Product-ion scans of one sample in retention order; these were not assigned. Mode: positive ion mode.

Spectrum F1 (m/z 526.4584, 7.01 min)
133.085 | 0.338; 177.112 | 0.109; 209.153 | 0.140; 221.136 | 0.142; 227.169 | 0.094; 265.167 | 0.109; 315.295 | 0.094; 327.202 | 0.378; 328.201 | 0.122; 443.331 | 0.089; 509.403 | 1.000; 510.407 | 0.393; 511.408 | 0.104; 524.841 | 0.094

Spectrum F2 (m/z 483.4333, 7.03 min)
133.085 | 0.363; 177.112 | 0.130; 185.122 | 0.066; 195.123 | 0.101; 221.141 | 0.109; 271.257 | 0.161; 273.268 | 0.095; 283.175 | 0.337; 284.172 | 0.150; 315.289 | 0.179; 421.357 | 0.078; 465.379 | 1.000; 466.381 | 0.369; 467.387 | 0.095

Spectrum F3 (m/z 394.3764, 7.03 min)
133.086 | 0.323; 150.031 | 0.098; 151.097 | 0.082; 177.116 | 0.180; 184.084 | 0.082; 195.122 | 1.000; 196.125 | 0.127; 227.232 | 0.143; 244.122 | 0.082; 301.068 | 0.098; 308.904 | 0.102; 358.274 | 0.094; 377.325 | 0.820; 378.331 | 0.416

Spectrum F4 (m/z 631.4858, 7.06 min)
117.095 | 0.679; 133.086 | 0.962; 137.064 | 0.490; 311.293 | 0.830; 320.173 | 0.547; 364.214 | 0.528; 443.177 | 0.490; 511.759 | 0.528; 513.101 | 0.471; 553.429 | 0.566; 626.085 | 0.830; 626.419 | 0.471; 628.459 | 0.547; 629.467 | 1.000

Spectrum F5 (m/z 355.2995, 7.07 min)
184.887 | 0.550; 295.277 | 1.000; 312.820 | 0.575; 313.287 | 0.750; 314.317 | 0.550; 325.328 | 0.500; 331.308 | 0.975; 340.354 | 0.475; 353.201 | 0.400

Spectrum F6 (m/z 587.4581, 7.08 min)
117.095 | 0.325; 133.086 | 0.843; 177.115 | 0.398; 283.263 | 0.663; 311.268 | 0.301; 377.214 | 0.325; 407.998 | 0.434; 438.731 | 0.350; 509.408 | 0.747; 578.321 | 0.301; 578.907 | 1.000; 579.423 | 0.843; 579.913 | 0.362; 585.393 | 0.301

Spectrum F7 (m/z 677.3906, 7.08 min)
222.135 | 0.209; 255.170 | 0.201; 283.266 | 0.246; 311.294 | 0.209; 315.294 | 0.224; 326.232 | 0.194; 343.129 | 0.201; 365.136 | 0.731; 366.129 | 0.201; 557.399 | 0.433; 558.409 | 0.321; 577.418 | 0.246; 671.762 | 0.321; 675.466 | 1.000

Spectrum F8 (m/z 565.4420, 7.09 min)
133.086 | 0.278; 177.110 | 0.182; 269.255 | 0.162; 269.714 | 0.131; 283.261 | 0.182; 438.302 | 0.141; 458.777 | 0.141; 548.387 | 0.227; 556.898 | 1.000; 557.006 | 0.141; 557.400 | 0.313; 557.900 | 0.141; 559.380 | 0.237; 559.880 | 0.177

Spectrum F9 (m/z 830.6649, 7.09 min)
157.121 | 0.806; 174.161 | 0.388; 215.163 | 0.492; 221.132 | 0.328; 269.240 | 0.642; 273.205 | 1.000; 281.251 | 0.672; 311.289 | 0.343; 349.267 | 0.328; 489.660 | 0.343; 793.546 | 0.388; 813.589 | 0.403; 822.033 | 0.358; 827.556 | 0.537

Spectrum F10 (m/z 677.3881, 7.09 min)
121.085 | 0.433; 226.133 | 0.400; 276.862 | 0.450; 283.264 | 0.900; 284.266 | 0.633; 333.197 | 0.400; 337.103 | 0.517; 353.264 | 0.400; 365.140 | 1.000; 393.211 | 0.467; 525.328 | 0.400; 557.397 | 0.700; 597.463 | 0.700; 675.470 | 0.833

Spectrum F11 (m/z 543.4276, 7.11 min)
102.069 | 0.085; 133.085 | 0.253; 298.160 | 0.080; 302.201 | 0.114; 320.234 | 0.077; 436.775 | 0.114; 532.997 | 0.082; 534.883 | 1.000; 535.384 | 0.608; 535.885 | 0.119; 537.359 | 0.196; 537.865 | 0.097; 540.373 | 0.077; 541.352 | 0.122

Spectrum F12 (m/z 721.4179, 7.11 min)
133.086 | 0.636; 210.115 | 0.377; 243.122 | 0.325; 243.179 | 0.325; 271.142 | 0.351; 283.268 | 0.727; 311.291 | 0.442; 328.894 | 0.338; 459.275 | 0.390; 601.427 | 1.000; 603.428 | 0.364; 641.482 | 0.364; 642.481 | 0.364; 675.663 | 0.351

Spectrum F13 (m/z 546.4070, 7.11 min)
133.088 | 0.179; 155.097 | 0.132; 361.245 | 0.082; 371.781 | 0.088; 421.232 | 0.126; 525.288 | 0.103; 534.883 | 0.138; 535.390 | 0.217; 535.890 | 0.117; 537.363 | 0.373; 540.903 | 0.135; 543.398 | 1.000; 543.900 | 0.742; 544.404 | 0.332

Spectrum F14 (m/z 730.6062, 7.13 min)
173.153 | 1.000; 174.163 | 0.310; 217.097 | 0.338; 231.196 | 0.944; 283.257 | 0.775; 289.237 | 0.831; 311.293 | 0.789; 312.964 | 0.310; 327.205 | 0.479; 347.210 | 0.324; 535.607 | 0.310; 713.553 | 0.395; 714.551 | 0.747; 722.429 | 0.324

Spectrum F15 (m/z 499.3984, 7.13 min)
177.114 | 0.156; 285.278 | 0.183; 392.749 | 0.146; 448.836 | 0.090; 450.819 | 0.166; 453.297 | 0.116; 490.858 | 1.000; 491.362 | 0.648; 491.861 | 0.223; 492.365 | 0.106; 493.336 | 0.359; 493.836 | 0.249; 496.322 | 0.093; 497.350 | 0.193

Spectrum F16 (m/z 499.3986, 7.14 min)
102.065 | 0.077; 133.084 | 0.078; 177.109 | 0.086; 276.161 | 0.074; 393.241 | 0.078; 393.746 | 0.072; 448.339 | 0.102; 450.811 | 0.131; 490.858 | 1.000; 491.360 | 0.286; 491.857 | 0.104; 492.362 | 0.123; 493.336 | 0.286; 493.840 | 0.110

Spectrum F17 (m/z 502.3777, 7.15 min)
133.086 | 0.373; 384.233 | 0.185; 392.743 | 0.262; 490.860 | 0.639; 491.361 | 0.519; 491.857 | 0.269; 492.362 | 0.242; 493.335 | 1.000; 493.839 | 0.458; 494.338 | 0.169; 499.370 | 0.489; 499.874 | 0.650; 500.375 | 0.377; 500.876 | 0.235

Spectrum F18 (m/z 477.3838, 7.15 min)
102.068 | 0.111; 133.089 | 0.141; 177.113 | 0.108; 370.740 | 0.241; 371.231 | 0.114; 372.237 | 0.111; 460.337 | 0.122; 468.845 | 1.000; 469.348 | 0.791; 469.847 | 0.157; 470.355 | 0.125; 471.323 | 0.512; 471.829 | 0.241; 472.330 | 0.111

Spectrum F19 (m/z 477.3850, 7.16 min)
133.085 | 0.104; 177.112 | 0.049; 333.190 | 0.063; 370.735 | 0.090; 373.709 | 0.069; 428.801 | 0.059; 460.328 | 0.048; 468.845 | 1.000; 469.347 | 0.572; 469.848 | 0.263; 470.354 | 0.078; 471.323 | 0.270; 471.825 | 0.168; 472.324 | 0.065

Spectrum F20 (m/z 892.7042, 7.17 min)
133.087 | 0.584; 183.955 | 0.354; 199.169 | 0.400; 252.167 | 0.385; 311.297 | 0.723; 331.705 | 0.415; 445.280 | 0.415; 465.152 | 0.369; 548.838 | 0.446; 793.595 | 0.446; 795.542 | 1.000; 796.545 | 0.861; 875.637 | 0.462; 876.630 | 0.492

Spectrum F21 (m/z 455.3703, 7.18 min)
133.086 | 0.138; 177.113 | 0.068; 285.275 | 0.119; 329.301 | 0.090; 340.212 | 0.119; 348.722 | 0.079; 351.199 | 0.082; 438.319 | 0.101; 446.833 | 1.000; 447.332 | 0.582; 447.833 | 0.206; 449.309 | 0.428; 449.812 | 0.187; 450.305 | 0.125

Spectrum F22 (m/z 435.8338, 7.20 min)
133.085 | 0.275; 285.275 | 0.163; 318.698 | 0.145; 329.191 | 0.293; 340.214 | 0.169; 417.337 | 0.145; 424.817 | 0.471; 425.316 | 0.251; 427.297 | 1.000; 427.798 | 0.792; 428.301 | 0.284; 433.334 | 0.160; 433.833 | 0.145; 434.331 | 0.142

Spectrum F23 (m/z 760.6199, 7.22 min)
133.087 | 0.460; 135.119 | 0.280; 177.111 | 0.410; 197.221 | 0.270; 284.261 | 0.290; 311.296 | 0.660; 312.315 | 0.300; 383.989 | 0.320; 743.549 | 1.000; 744.556 | 0.970; 753.004 | 0.500; 753.503 | 0.350; 754.007 | 0.380; 758.604 | 0.400

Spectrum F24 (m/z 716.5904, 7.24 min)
115.113 | 0.316; 117.092 | 0.182; 133.085 | 0.235; 173.154 | 1.000; 174.156 | 0.162; 221.136 | 0.194; 231.194 | 0.227; 232.199 | 0.158; 283.266 | 0.239; 289.235 | 0.138; 353.221 | 0.134; 699.531 | 0.526; 700.527 | 0.247; 701.548 | 0.186

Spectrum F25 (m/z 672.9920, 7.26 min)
133.085 | 0.421; 177.111 | 0.138; 197.223 | 0.106; 221.142 | 0.122; 283.263 | 1.000; 284.266 | 0.402; 311.292 | 0.186; 312.294 | 0.161; 655.492 | 0.142; 656.495 | 0.106; 663.777 | 0.090; 663.936 | 0.097; 664.438 | 0.135; 671.084 | 0.103

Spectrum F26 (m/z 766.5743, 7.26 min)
127.079 | 0.373; 237.131 | 0.403; 283.265 | 0.388; 287.835 | 0.403; 311.295 | 0.881; 387.135 | 0.373; 409.975 | 0.373; 544.264 | 0.373; 579.023 | 0.388; 579.320 | 0.373; 636.375 | 0.373; 763.987 | 1.000; 764.128 | 0.373; 764.463 | 0.582

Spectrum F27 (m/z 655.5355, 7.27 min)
117.087 | 0.190; 133.084 | 0.565; 177.112 | 0.553; 243.115 | 0.173; 265.163 | 0.219; 283.263 | 1.000; 284.264 | 0.380; 285.276 | 0.316; 311.288 | 0.190; 347.169 | 0.203; 644.397 | 0.262; 652.918 | 0.342; 653.417 | 0.557; 653.918 | 0.464

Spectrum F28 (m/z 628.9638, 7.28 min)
99.118 | 0.044; 133.087 | 0.099; 177.110 | 0.104; 221.140 | 0.067; 283.262 | 1.000; 284.265 | 0.135; 311.293 | 0.048; 611.473 | 0.051; 619.913 | 0.198; 620.414 | 0.052; 620.920 | 0.055; 622.895 | 0.046; 627.056 | 0.049; 627.396 | 0.044

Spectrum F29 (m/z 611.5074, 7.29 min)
133.085 | 0.158; 177.113 | 0.097; 221.138 | 0.160; 283.262 | 1.000; 284.264 | 0.270; 285.276 | 0.100; 305.160 | 0.096; 415.252 | 0.091; 600.379 | 0.226; 600.876 | 0.186; 601.895 | 0.094; 608.892 | 0.308; 609.393 | 0.404; 609.896 | 0.084

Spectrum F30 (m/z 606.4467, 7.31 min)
133.085 | 0.083; 144.076 | 0.036; 221.138 | 0.050; 283.263 | 1.000; 284.267 | 0.176; 311.293 | 0.032; 312.303 | 0.039; 435.221 | 0.043; 597.899 | 0.090; 598.406 | 0.146; 598.907 | 0.043; 600.379 | 0.060; 600.878 | 0.074; 603.396 | 0.045

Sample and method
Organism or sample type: Homo sapiens
Instrument: maXis
Study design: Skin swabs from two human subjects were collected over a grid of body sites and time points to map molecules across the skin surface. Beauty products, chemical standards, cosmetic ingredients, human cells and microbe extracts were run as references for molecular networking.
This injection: material: skin swab
Data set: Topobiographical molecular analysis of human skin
